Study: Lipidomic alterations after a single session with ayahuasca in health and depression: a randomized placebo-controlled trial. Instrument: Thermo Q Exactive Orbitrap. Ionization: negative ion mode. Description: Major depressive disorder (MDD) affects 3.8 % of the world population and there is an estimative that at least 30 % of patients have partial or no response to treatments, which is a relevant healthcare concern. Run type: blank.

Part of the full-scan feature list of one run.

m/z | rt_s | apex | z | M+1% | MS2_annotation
375.9960 | 645 | 5.4e5 | - | - |
476.9846 | 645 | 4.6e5 | - | - |
299.0810 | 646 | 2.1e6 | - | - |
520.2820 | 646 | 8.8e5 | - | - |
395.3896 | 646 | 8.0e5 | - | - |
409.4054 | 646 | 6.5e5 | - | - |
838.3290 | 646 | 6.2e5 | 1 | 58 |
382.0129 | 646 | 6.1e5 | - | - |
217.0141 | 646 | 5.7e5 | - | - |
223.0201 | 647 | 3.5e6 | - | - |
818.5926 | 647 | 1.0e6 | 1 | 54 |
837.3270 | 647 | 7.2e5 | - | - |
239.0597 | 647 | 7.0e5 | - | - |
374.9924 | 648 | 3.9e6 | - | - |
873.3033 | 648 | 4.9e5 | 1 | 78 |
219.0071 | 648 | 9.8e5 | - | - |
220.1789 | 648 | 8.0e5 | - | - |
516.9356 | 648 | 5.0e5 | - | - |
875.3021 | 650 | 4.6e5 | - | - |
538.9989 | 651 | 6.6e5 | - | - |
627.5210 | 651 | 7.8e5 | 1 | 45 |
381.0094 | 653 | 5.0e6 | - | - |
305.0234 | 653 | 2.7e6 | - | - |
675.6664 | 653 | 1.0e6 | 1 | 53 |
137.0276 | 654 | 8.9e5 | - | - |
493.4996 | 654 | 7.5e5 | - | - |
379.2527 | 655 | 6.3e5 | - | - |
609.3867 | 656 | 9.8e5 | 1 | 42 |
529.4630 | 656 | 7.1e5 | - | - |
387.0264 | 657 | 1.1e6 | - | - |
507.5147 | 657 | 7.5e5 | 1 | 43 |
683.5949 | 657 | 5.8e5 | - | - |
545.0156 | 657 | 5.6e5 | - | - |
655.5526 | 658 | 8.5e5 | - | - |
651.6054 | 660 | 1.1e6 | 1 | 42 | C40H79N2O4-
627.5607 | 660 | 4.9e5 | - | - |
279.9180 | 661 | 9.5e5 | - | - |
423.4211 | 661 | 6.5e5 | 1 | 42 |
717.7137 | 661 | 7.8e5 | 1 | 58 |
137.0275 | 663 | 8.1e5 | - | - |
